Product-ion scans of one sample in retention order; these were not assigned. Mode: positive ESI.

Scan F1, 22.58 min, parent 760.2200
<MZ>149.0444 184.0726 221.0838 281.0503 282.0505 283.0476 299.0607 341.0165 343.0146 417.0332</MZ>
<int>61 34 54 100 39 44 40 53 46 44</int>

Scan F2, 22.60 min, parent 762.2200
<MZ>146.9816 149.0446 184.0730 221.0841 281.0504 282.0509 283.0480 343.0149 417.0333 638.5842</MZ>
<int>14 11 36 10 14 11 18 15 9 100</int>

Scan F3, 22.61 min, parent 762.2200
<MZ>184.0532 281.0544 282.0558 283.0514 431.0786 433.1069 505.1333 506.1258 507.0712 638.5933</MZ>
<int>4 9 6 12 7 4 10 6 12 100</int>

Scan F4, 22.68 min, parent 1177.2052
<MZ>967.0905 1007.6933 1040.9335 1055.0028 1071.1863 1128.9825 1142.9763 1144.9924 1160.4403 1161.3035</MZ>
<int>8 9 55 22 13 69 100 34 16 35</int>

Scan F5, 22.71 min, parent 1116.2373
<MZ>149.0446 221.0846 250.2527 262.2524 264.2680 280.2633 594.9387 612.6050 614.6221 630.6179</MZ>
<int>6 7 12 100 34 11 5 7 9 12</int>

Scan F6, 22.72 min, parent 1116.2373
<MZ>262.1730 612.6163 630.5648 792.5428 904.9890 954.5594 993.1299 1009.1432 1067.1021 1099.0632</MZ>
<int>32 71 100 16 19 44 77 32 55 20</int>

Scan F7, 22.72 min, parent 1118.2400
<MZ>250.2519 262.2523 263.2549 264.2675 265.2718 280.2616 281.2684 630.6075 631.6180 1047.2118</MZ>
<int>10 100 49 35 20 17 7 7 10 7</int>

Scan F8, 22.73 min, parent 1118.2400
<MZ>612.6007 613.5640 630.5531 631.5343 955.6490 995.0230 1011.1637 1069.0430 1083.0359 1101.1014</MZ>
<int>37 53 44 100 53 74 62 69 40 41</int>

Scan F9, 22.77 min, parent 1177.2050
<MZ>669.9605 964.9942 1033.0192 1039.8706 1126.7679 1128.1688 1142.0527 1143.5414 1158.9154 1160.1052</MZ>
<int>30 34 46 54 29 94 39 69 68 100</int>

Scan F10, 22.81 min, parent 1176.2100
<MZ>475.0457 520.6998 683.0367 819.7553 994.8827 1008.8850 1014.8055 1033.0139 1144.5569 1147.8523</MZ>
<int>33 38 31 34 38 37 40 51 100 88</int>

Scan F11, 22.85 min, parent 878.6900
<MZ>183.9881 185.0168 185.9392</MZ>
<int>100 22 7</int>

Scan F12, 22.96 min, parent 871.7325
<MZ>268.1705 688.5646 689.5707 735.4633 800.7244 812.5617 813.6407 825.4902 852.6537 854.9006</MZ>
<int>9 22 11 11 17 41 100 18 16 14</int>

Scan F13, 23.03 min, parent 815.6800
<MZ>184.0092 185.0076 186.0323 797.6334</MZ>
<int>100 30 11 22</int>

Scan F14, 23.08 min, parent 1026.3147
<MZ>236.9775 755.0300 976.2341 977.1025</MZ>
<int>16 8 17 100</int>

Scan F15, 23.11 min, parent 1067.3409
<MZ>345.7570 955.3984 979.0796 1009.7989 1011.5859 1024.9895 1049.0674</MZ>
<int>9 21 33 6 100 5 24</int>

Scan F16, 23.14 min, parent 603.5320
<MZ>135.0284 149.0804 163.1805 247.2419 265.2426 321.2986 339.3325 529.4835 547.5162 603.5252</MZ>
<int>12 9 5 27 100 19 32 25 7 85</int>

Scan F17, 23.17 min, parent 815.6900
<MZ>184.0360 185.0244 186.0201 797.6241</MZ>
<int>100 30 8 21</int>

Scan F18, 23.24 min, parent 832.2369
<MZ>147.0653 149.0445 221.0839 266.9984 281.0506 285.0091 299.0609 341.0171 355.0690 415.0357</MZ>
<int>14 25 50 14 54 16 24 30 100 24</int>

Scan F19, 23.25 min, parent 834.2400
<MZ>147.0653 149.0444 221.0838 281.0504 283.0475 299.0606 341.0166 355.0688 356.0695 357.0667</MZ>
<int>25 42 69 63 25 30 29 100 49 61</int>

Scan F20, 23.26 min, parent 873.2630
<MZ>268.1755 269.0377 689.4465 813.5233 814.5673 815.5606 843.4584 854.8737 856.6292 863.6960</MZ>
<int>9 13 10 100 38 12 28 34 16 8</int>

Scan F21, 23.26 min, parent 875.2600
<MZ>184.1749 355.1237 521.3862 528.6090 669.6307 691.5778 815.6372 816.6738 835.5480 840.7076</MZ>
<int>18 7 7 12 7 10 100 83 9 9</int>

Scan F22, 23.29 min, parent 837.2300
<MZ>283.0147 355.0388 356.0319 357.0349 358.0147 359.0087 653.5830 776.6672 777.5909 778.5422</MZ>
<int>5 11 13 24 19 9 5 10 100 62</int>

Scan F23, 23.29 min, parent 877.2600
<MZ>184.1245 543.9830 562.4457 595.0197 736.5367 797.8789 817.5509 823.7487 846.6313 850.7914</MZ>
<int>100 5 14 6 7 5 26 6 5 7</int>

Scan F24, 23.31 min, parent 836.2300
<MZ>149.0444 221.0838 281.0505 283.0474 355.0690 356.0695 357.0669 652.5982 653.6033 776.5908</MZ>
<int>28 37 25 27 29 27 55 100 33 42</int>

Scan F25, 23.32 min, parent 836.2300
<MZ>280.9850 281.9642 282.9463 354.9911 356.0066 356.9911 357.9684 359.0003 776.4870 777.5219</MZ>
<int>13 9 15 31 34 67 30 21 100 52</int>

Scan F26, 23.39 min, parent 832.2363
<MZ>147.0652 149.0444 221.0838 266.9984 281.0504 285.0090 299.0607 341.0169 355.0688 415.0353</MZ>
<int>14 25 50 15 54 15 23 31 100 24</int>

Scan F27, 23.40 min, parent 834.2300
<MZ>149.0444 184.0727 221.0839 281.0503 283.0473 299.0606 341.0166 355.0690 356.0693 357.0669</MZ>
<int>41 29 70 59 25 38 34 100 52 68</int>

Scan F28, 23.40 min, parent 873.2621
<MZ>268.1804 680.4930 812.0515 812.7003 813.6528 814.6277 815.9284 838.8889 854.7064 855.5066</MZ>
<int>18 17 15 85 100 69 34 17 18 26</int>

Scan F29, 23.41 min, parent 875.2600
<MZ>750.8464 815.5094 816.6352</MZ>
<int>5 100 59</int>

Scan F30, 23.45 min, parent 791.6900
<MZ>183.9417 184.9645 185.9417 666.5251 667.5058 773.5298</MZ>
<int>100 19 6 36 48 5</int>

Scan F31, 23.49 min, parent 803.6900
<MZ>184.0158 185.0113 784.6323 785.6277</MZ>
<int>100 17 12 6</int>

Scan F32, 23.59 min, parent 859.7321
<MZ>184.0730 385.2736 386.2759 574.4554 600.6097 601.6060 618.6230 781.5636</MZ>
<int>100 9 9 5 9 5 5 5</int>

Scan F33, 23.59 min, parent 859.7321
<MZ>183.9676 474.3286 475.3309 574.4106 618.5308 695.5477 800.6511 829.7181 830.6395 841.5270</MZ>
<int>29 54 53 22 15 14 19 100 29 37</int>

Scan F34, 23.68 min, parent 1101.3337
<MZ>163.0601 207.0683 223.0635 237.0788 238.0793 239.0750 311.0970</MZ>
<int>5 5 5 100 20 13 5</int>

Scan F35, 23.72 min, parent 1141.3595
<MZ>498.5872 888.6194 901.6901 902.6661 966.0845 1058.1425 1060.6296 1082.8960 1084.6866 1085.4465</MZ>
<int>19 16 16 41 49 26 27 23 100 27</int>

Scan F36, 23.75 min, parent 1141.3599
<MZ>475.1677 836.5245 860.5108 959.5842 965.0124 1056.6533 1080.8065 1122.8553 1123.7250 1132.5323</MZ>
<int>39 61 38 59 50 100 37 54 90 43</int>

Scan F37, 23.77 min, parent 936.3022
<MZ>206.9681 236.9983 311.0314 354.9461 371.0797 850.6865 875.5780 876.5922 877.6167 878.6023</MZ>
<int>9 100 13 9 8 8 8 13 15 8</int>

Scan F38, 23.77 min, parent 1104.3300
<MZ>163.0599 207.0667 223.0633 237.0789 238.0796 239.0748 240.0761</MZ>
<int>7 4 6 100 36 31 6</int>

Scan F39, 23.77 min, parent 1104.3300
<MZ>833.2195 1055.0891</MZ>
<int>5 100</int>

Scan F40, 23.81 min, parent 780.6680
<MZ>250.2568 264.2716 588.5417 600.5988 602.6060 618.5887 655.6282</MZ>
<int>6 67 4 100 16 29 8</int>

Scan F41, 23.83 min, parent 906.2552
<MZ>149.0447 221.0841 225.0426 281.0509 299.0612 341.0174 355.0694 359.0280 400.9840 429.0882</MZ>
<int>36 74 28 59 25 94 100 44 21 34</int>

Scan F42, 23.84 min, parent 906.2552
<MZ>267.0111 281.0550 341.0375 355.0712 428.4576 429.0917 503.1639</MZ>
<int>6 12 28 54 4 100 6</int>

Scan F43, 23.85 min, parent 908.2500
<MZ>149.0446 221.0839 281.0507 341.0171 342.0177 343.0151 355.0692 356.0699 357.0669 359.0278</MZ>
<int>53 97 68 100 44 49 99 47 51 43</int>

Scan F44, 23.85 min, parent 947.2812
<MZ>645.6587 663.4802 864.7547 886.6348 887.4911 888.6070 889.7708 911.6986 928.6827 929.5797</MZ>
<int>34 24 33 35 54 100 82 88 33 36</int>

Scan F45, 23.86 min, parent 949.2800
<MZ>812.1786 838.7944 863.7181 889.4791 891.4716 899.5815 912.7361 913.6208 915.4688 930.8676</MZ>
<int>30 29 100 48 36 34 72 49 27 37</int>

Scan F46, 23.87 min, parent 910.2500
<MZ>149.0444 221.0838 223.0800 281.0504 341.0166 342.0173 343.0144 355.0688 356.0693 357.0669</MZ>
<int>63 100 46 56 70 54 95 68 57 98</int>

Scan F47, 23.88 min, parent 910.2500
<MZ>342.9280 355.0763 356.0042 357.0082 357.9787 428.9886 429.9957 430.9960 431.9850 432.9639</MZ>
<int>26 30 29 53 19 37 46 100 46 38</int>

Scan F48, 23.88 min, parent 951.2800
<MZ>549.5165 835.7622 862.9426 866.6830 868.7233 891.4402 892.5250 893.8461 933.6230 934.7108</MZ>
<int>28 28 33 100 25 24 95 57 46 28</int>

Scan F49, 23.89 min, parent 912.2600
<MZ>896.1891 897.1909</MZ>
<int>90 100</int>

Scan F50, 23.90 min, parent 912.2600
<MZ>342.9665 356.0244 357.0258 358.0198 359.0105 430.0579 431.0441 432.0338 433.0305 434.0009</MZ>
<int>33 30 64 41 37 44 100 88 86 32</int>

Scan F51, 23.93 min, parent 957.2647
<MZ>264.1570 614.6081 615.6669 616.7045 632.6333 633.6280 837.6690 838.6235 900.7536 940.5690</MZ>
<int>45 43 98 30 32 100 83 55 44 67</int>

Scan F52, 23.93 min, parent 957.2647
<MZ>184.0743 252.2680 264.2682 265.2708 282.2797 616.6388 632.6301 910.6608</MZ>
<int>4 13 100 10 11 6 5 5</int>

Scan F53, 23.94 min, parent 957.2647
<MZ>264.2500 614.6706 615.5903 616.7485 632.6077 633.6939 837.6055 838.6683 910.6938 938.7129</MZ>
<int>74 91 34 17 100 28 48 34 15 13</int>

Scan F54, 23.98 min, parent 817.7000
<MZ>184.0260 185.0345 186.0084 799.6861</MZ>
<int>100 30 12 21</int>

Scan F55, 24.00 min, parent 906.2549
<MZ>149.0445 184.0728 221.0838 225.0425 281.0504 299.0609 341.0168 355.0688 359.0274 429.0878</MZ>
<int>35 37 75 30 55 25 100 99 41 32</int>

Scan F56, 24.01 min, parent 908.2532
<MZ>149.0444 221.0837 281.0505 341.0168 342.0176 343.0143 355.0688 356.0694 357.0665 359.0275</MZ>
<int>61 100 62 88 39 45 90 42 48 40</int>

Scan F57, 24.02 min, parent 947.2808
<MZ>601.1133 708.3207 709.3979 815.7283 816.6462 856.4812 911.5870 912.7975 928.7054 929.5164</MZ>
<int>9 10 19 100 10 11 8 16 17 23</int>

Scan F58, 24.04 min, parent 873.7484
<MZ>589.5531 599.5522 601.5464 632.5606 789.5498 814.5551 815.5051 837.6550 854.4460 855.5319</MZ>
<int>18 18 14 18 12 33 100 26 19 28</int>

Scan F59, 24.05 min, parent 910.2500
<MZ>149.0448 221.0841 281.0506 283.0467 341.0165 342.0171 343.0140 355.0688 356.0699 357.0669</MZ>
<int>57 100 53 49 43 55 91 57 50 68</int>

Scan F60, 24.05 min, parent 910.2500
<MZ>342.0084 342.9635 355.0277 357.0153 429.0288 430.0210 431.0192 432.0892 433.0632 893.4584</MZ>
<int>15 31 23 32 32 37 100 37 33 15</int>

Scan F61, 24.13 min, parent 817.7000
<MZ>184.0392 185.0032 186.0190 799.6770</MZ>
<int>100 23 9 20</int>

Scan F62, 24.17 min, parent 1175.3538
<MZ>237.0785 238.0791 239.0769 273.2309 335.8559 451.0385 459.9860 576.8323 901.4320 1125.3971</MZ>
<int>100 30 22 7 7 8 8 8 7 8</int>

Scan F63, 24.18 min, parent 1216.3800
<MZ>831.9680 1054.2297 1142.2374 1155.6611 1158.4727 1160.6316 1164.8788 1179.0881 1197.8134 1198.6403</MZ>
<int>23 34 30 67 27 100 77 85 46 27</int>

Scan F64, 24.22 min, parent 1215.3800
<MZ>724.5360 851.6641 867.1760 1087.4404 1155.6156 1162.1190 1162.7190 1178.7012 1179.9937 1197.6062</MZ>
<int>24 26 38 39 78 50 37 36 44 100</int>

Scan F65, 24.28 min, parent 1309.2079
<MZ>1099.9662 1100.9878 1114.9041 1187.9601 1189.0471 1276.4174 1277.1240 1293.0638</MZ>
<int>4 16 10 6 59 16 100 24</int>

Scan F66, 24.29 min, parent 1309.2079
<MZ>1099.9569 1114.1064 1187.8461 1275.9653 1291.9395</MZ>
<int>9 7 50 100 21</int>

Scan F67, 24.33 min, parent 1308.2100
<MZ>1024.9869 1098.8640 1112.9349 1186.2971 1186.9485 1274.8923 1291.0486</MZ>
<int>5 16 10 7 59 100 27</int>

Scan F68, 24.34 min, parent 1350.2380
<MZ>646.5411 702.1212 1040.7386 1176.8043 1188.8308 1262.0549 1262.9033 1300.9510 1332.7765 1333.8484</MZ>
<int>51 41 88 42 53 90 46 100 96 93</int>

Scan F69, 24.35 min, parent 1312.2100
<MZ>1102.9865 1189.8113 1190.9590 1277.6943 1278.9753 1293.9750 1295.0961</MZ>
<int>12 11 55 6 100 4 22</int>

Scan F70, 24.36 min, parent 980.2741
<MZ>147.0653 149.0445 221.0839 225.0424 281.0506 299.0609 341.0171 355.0691 359.0277 415.0359</MZ>
<int>31 51 83 36 100 44 97 80 42 40</int>

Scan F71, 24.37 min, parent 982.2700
<MZ>147.0652 149.0444 221.0839 225.0423 281.0506 299.0609 341.0170 343.0149 355.0688 359.0275</MZ>
<int>42 65 94 45 100 50 87 36 66 42</int>

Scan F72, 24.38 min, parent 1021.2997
<MZ>837.8248 851.6302 886.5727 903.6351 905.4596 936.9382 961.8338 963.4646 984.6301 985.6995</MZ>
<int>87 100 67 35 56 40 48 29 89 31</int>

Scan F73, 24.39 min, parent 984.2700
<MZ>149.0446 221.0840 281.0507 282.0512 283.0475 299.0612 341.0171 343.0152 355.0692 357.0684</MZ>
<int>100 85 84 55 65 47 64 68 47 54</int>

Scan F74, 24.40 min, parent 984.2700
<MZ>281.0526 282.0323 283.0463 357.0664 429.0459 430.0698 431.0455 432.0627 505.0516 506.0531</MZ>
<int>64 48 58 45 44 54 100 41 78 40</int>

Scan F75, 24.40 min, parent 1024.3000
<MZ>503.8231 715.7495 878.4252 965.8019 977.5628 989.0189 994.5997 995.5826 1015.4554</MZ>
<int>45 29 21 51 12 19 24 51 100</int>

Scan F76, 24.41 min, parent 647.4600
<MZ>347.0898 385.1383 441.1922 591.3167</MZ>
<int>8 13 100 31</int>

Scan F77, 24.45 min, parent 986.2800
<MZ>281.0136 282.0069 282.9883 357.0036 431.0138 432.0012 433.0057 505.0525 506.0726 507.0562</MZ>
<int>64 49 89 54 100 68 68 60 53 62</int>

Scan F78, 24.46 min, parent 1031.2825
<MZ>402.2399 430.2962 750.4203 756.4664 838.5679 972.5112 983.8323 999.7412 1013.6999 1014.6772</MZ>
<int>76 38 37 45 50 57 46 50 100 64</int>

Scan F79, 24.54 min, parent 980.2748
<MZ>147.0653 149.0444 221.0837 225.0423 281.0503 299.0608 341.0169 355.0690 359.0274 415.0352</MZ>
<int>36 50 83 32 100 48 96 71 48 39</int>

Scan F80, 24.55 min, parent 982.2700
<MZ>281.0529 282.0517 341.0808 355.1328 429.0280 430.0636 431.1375 503.0212 504.0394 505.0957</MZ>
<int>100 30 28 60 85 42 62 57 33 50</int>

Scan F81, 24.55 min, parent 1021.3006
<MZ>716.4560 739.4926 878.8192 903.6774 936.5999 961.5537 962.8685 963.6750 977.7513 985.7187</MZ>
<int>20 18 53 43 38 100 37 36 40 67</int>

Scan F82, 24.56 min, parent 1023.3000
<MZ>237.2565 659.2582 823.4867 879.0077 947.7581 963.6610 987.6779 994.6744 995.9861 1006.4481</MZ>
<int>72 29 38 68 35 100 39 60 26 27</int>

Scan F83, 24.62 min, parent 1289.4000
<MZ>650.3678 775.8849 1092.8716 1171.8912 1173.2798 1204.1797 1230.6412 1236.7178 1271.4688 1272.5140</MZ>
<int>61 62 99 78 63 94 88 63 100 84</int>

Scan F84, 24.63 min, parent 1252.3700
<MZ>1201.9515 1203.1493 1219.0994</MZ>
<int>10 100 7</int>

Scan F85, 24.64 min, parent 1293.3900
<MZ>579.4880 958.1323 983.6683 992.5150 1148.6260 1175.1155 1208.0320 1208.6448 1237.8933 1275.7535</MZ>
<int>57 57 46 40 100 50 48 41 35 81</int>

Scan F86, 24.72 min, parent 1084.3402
<MZ>236.9851 237.9668 311.0019 355.0731 371.0357 371.9607 429.0343 444.8926 446.0992 904.1075</MZ>
<int>100 31 17 13 8 7 8 6 7 6</int>

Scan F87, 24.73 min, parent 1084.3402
<MZ>236.9639 280.8946 310.9695 354.9444 371.0436 385.0222 428.9849 444.9936 607.0391 681.1026</MZ>
<int>100 8 17 13 10 8 7 7 11 7</int>

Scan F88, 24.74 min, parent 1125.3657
<MZ>879.6691 894.6182 988.1600 1040.8286 1066.0914 1068.8978 1074.7753 1076.6609 1107.7372 1108.7487</MZ>
<int>29 49 23 20 39 42 23 24 52 100</int>

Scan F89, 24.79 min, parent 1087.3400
<MZ>184.0720 207.0688 237.0789 238.0796 239.0750 240.0739 311.0940</MZ>
<int>11 4 100 34 24 4 5</int>

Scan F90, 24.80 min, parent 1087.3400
<MZ>237.1098 238.0381 238.9911 311.0940 371.2414 669.1766 1002.7479 1027.8575 1028.6259 1054.6198</MZ>
<int>100 26 22 15 12 10 17 24 26 11</int>

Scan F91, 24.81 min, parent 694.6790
<MZ>309.2325 311.2937 339.2831 395.2445 570.4603 636.5646 658.8582 659.5553 676.6392 677.5358</MZ>
<int>16 15 9 16 10 9 8 31 100 23</int>

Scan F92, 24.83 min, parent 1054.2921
<MZ>147.0651 149.0444 221.0837 225.0422 281.0504 282.0508 299.0606 341.0168 355.0686 356.0693</MZ>
<int>34 59 100 43 100 34 48 68 96 48</int>

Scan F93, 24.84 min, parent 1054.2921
<MZ>147.0652 149.0444 221.0839 225.0423 281.0505 299.0608 341.0170 355.0689 359.0277 415.0358</MZ>
<int>29 47 89 38 94 42 70 100 32 33</int>

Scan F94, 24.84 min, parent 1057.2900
<MZ>147.0652 149.0444 221.0838 225.0425 281.0501 282.0507 341.0168 355.0690 356.0694 357.0667</MZ>
<int>41 69 100 37 89 56 52 75 54 46</int>

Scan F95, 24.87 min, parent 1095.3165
<MZ>750.5546 785.5247 790.6143 813.5131 814.7797 975.6213 1005.8032 1013.6046 1076.2817 1076.9490</MZ>
<int>35 100 68 22 47 23 29 26 44 21</int>

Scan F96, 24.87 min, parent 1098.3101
<MZ>650.1212 878.8044 966.7359 980.1136 1011.1855 1058.3563 1061.8239 1074.8322 1079.3687</MZ>
<int>27 82 27 46 100 30 41 25 80</int>

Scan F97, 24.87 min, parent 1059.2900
<MZ>149.0445 221.0838 223.0804 281.0505 282.0514 283.0478 343.0149 355.0688 356.0696 357.0669</MZ>
<int>82 100 51 79 51 69 58 54 50 79</int>

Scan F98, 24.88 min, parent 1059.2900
<MZ>281.0015 281.9991 282.9845 354.9870 356.0006 357.0025 357.9914 430.9857 505.0302 506.0296</MZ>
<int>47 30 37 67 71 100 59 46 32 31</int>

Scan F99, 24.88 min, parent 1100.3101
<MZ>340.9956 803.8931 997.4989 1041.8274 1042.9763 1051.2827 1075.7855 1081.2241 1081.9646 1082.7255</MZ>
<int>46 47 48 100 56 53 47 63 55 48</int>

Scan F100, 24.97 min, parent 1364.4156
<MZ>780.4537 1115.1804 1219.3845 1261.1326 1267.0715 1286.8069 1307.0146 1326.6857 1347.0283 1348.3309</MZ>
<int>39 59 100 49 84 72 32 45 62 69</int>

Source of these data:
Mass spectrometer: LTQ Velos ETD
Preparation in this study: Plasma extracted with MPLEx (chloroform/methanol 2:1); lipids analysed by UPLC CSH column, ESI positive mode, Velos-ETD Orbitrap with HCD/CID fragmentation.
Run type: pooled QC
Method: LC-MS/MS lipidomics, positive mode
Study: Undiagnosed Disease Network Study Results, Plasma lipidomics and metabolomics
